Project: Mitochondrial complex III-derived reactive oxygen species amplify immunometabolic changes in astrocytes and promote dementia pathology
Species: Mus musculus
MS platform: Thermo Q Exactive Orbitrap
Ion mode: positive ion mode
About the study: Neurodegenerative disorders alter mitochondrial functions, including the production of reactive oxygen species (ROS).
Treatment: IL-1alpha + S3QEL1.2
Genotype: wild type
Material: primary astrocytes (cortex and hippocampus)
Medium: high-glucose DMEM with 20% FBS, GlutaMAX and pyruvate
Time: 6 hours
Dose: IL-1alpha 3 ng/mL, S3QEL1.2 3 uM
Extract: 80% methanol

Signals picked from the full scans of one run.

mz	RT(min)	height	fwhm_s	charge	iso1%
542.322	2.17	6.9e4	18	-	-
510.355	2.19	3.2e5	23	1	34
530.323	2.19	1.2e5	22	-	-
290.268	2.19	5.6e4	23	-	-
194.084	2.19	4.7e4	58	-	-
228.232	2.19	3.8e4	20	-	-
115.075	2.19	3.4e4	9	-	-
332.331	2.21	4.3e5	26	-	-
498.345	2.21	4.3e5	23	1	18
443.118	2.21	4.0e5	23	-	-
434.339	2.21	1.9e5	21	1	30
445.115	2.21	1.6e5	22	-	-
509.379	2.21	1.1e5	27	-	-
318.300	2.21	7.8e4	19	-	-
275.277	2.21	6.8e4	16	-	-
297.242	2.21	6.5e4	27	-	-
185.092	2.21	5.2e4	39	-	-
315.253	2.21	5.0e4	10	-	-
529.312	2.21	4.1e4	12	-	-
868.650	2.21	3.9e4	24	-	-
102.066	2.21	3.8e4	62	-	-
179.064	2.21	3.8e4	11	-	-
792.621	2.21	3.5e4	21	-	-
508.339	2.23	3.0e5	25	1	33
396.310	2.23	2.5e5	20	1	25
526.292	2.23	2.2e5	21	-	-
386.326	2.23	1.7e5	22	1	27
246.152	2.23	1.3e5	11	-	-
566.321	2.23	1.0e5	18	-	-
464.336	2.23	7.1e4	21	-	-
210.170	2.23	6.4e4	11	-	-
569.363	2.23	4.9e4	50	-	-
496.309	2.23	4.6e4	16	-	-
466.298	2.23	4.2e4	10	-	-
285.206	2.23	3.7e4	9	-	-
193.143	2.26	2.7e5	11	-	-
272.258	2.26	1.5e5	18	-	-
230.247	2.26	7.1e4	19	-	-
436.354	2.26	5.8e4	21	-	-
137.071	2.26	4.4e4	73	-	-
413.345	2.26	3.7e4	13	-	-
909.543	2.26	3.5e4	7	-	-
274.273	2.28	2.8e5	21	-	-
369.079	2.28	2.1e5	12	1	26
464.313	2.28	2.1e5	25	1	27
482.360	2.28	1.8e5	23	1	31
218.128	2.28	1.6e5	12	-	-
528.308	2.28	1.1e5	26	-	-
333.334	2.28	1.0e5	27	-	-
384.310	2.28	8.9e4	15	-	-
371.326	2.28	6.6e4	15	-	-
462.303	2.28	6.2e4	20	-	-
466.352	2.28	5.9e4	22	-	-
478.329	2.28	5.9e4	12	-	-
136.076	2.28	4.9e4	55	-	-
446.119	2.28	4.5e4	18	-	-
135.101	2.28	4.3e4	10	-	-
532.338	2.28	3.7e4	11	-	-
136.021	2.28	3.5e4	7	-	-
394.295	2.30	4.3e5	18	1	27
304.299	2.30	3.1e5	27	1	29
466.329	2.30	2.7e5	26	1	31
444.121	2.30	1.0e5	20	-	-
534.295	2.30	8.1e4	20	-	-
444.368	2.30	7.1e4	21	-	-
753.447	2.30	6.3e4	22	-	-
268.096	2.30	4.5e4	5	-	-
185.165	2.30	3.9e4	77	-	-
764.598	2.30	3.9e4	15	-	-
112.076	2.30	3.3e4	12	-	-
340.320	2.30	3.2e4	6	-	-
482.324	2.32	4.5e5	22	1	27
502.292	2.32	4.5e5	22	1	31
300.289	2.32	3.8e5	28	1	22
442.352	2.32	2.9e5	25	1	30
516.305	2.32	9.9e4	17	-	-
452.313	2.32	7.1e4	21	-	-
527.296	2.32	6.7e4	22	-	-
491.360	2.32	6.0e4	22	-	-
90.091	2.32	5.2e4	34	-	-
585.269	2.32	4.2e4	18	-	-
531.327	2.32	4.0e4	19	-	-
574.315	2.32	3.6e4	22	-	-
344.227	2.34	4.7e5	11	1	16
480.308	2.34	2.9e5	22	1	26
438.297	2.34	2.9e5	21	1	24
438.320	2.34	1.2e5	20	1	30
327.201	2.34	7.3e4	11	-	-
140.107	2.34	3.7e4	52	-	-
392.278	2.34	3.5e4	12	-	-
282.279	2.36	1.1e5	25	-	-
284.331	2.36	7.6e4	26	-	-
205.097	2.36	7.3e4	14	-	-
358.295	2.36	6.7e4	16	-	-
269.211	2.36	5.2e4	14	-	-
328.175	2.36	4.8e4	16	-	-
156.138	2.36	4.1e4	16	-	-
490.290	2.36	4.0e4	16	-	-
440.336	2.38	5.3e4	21	-	-
374.316	2.38	3.6e4	11	-	-
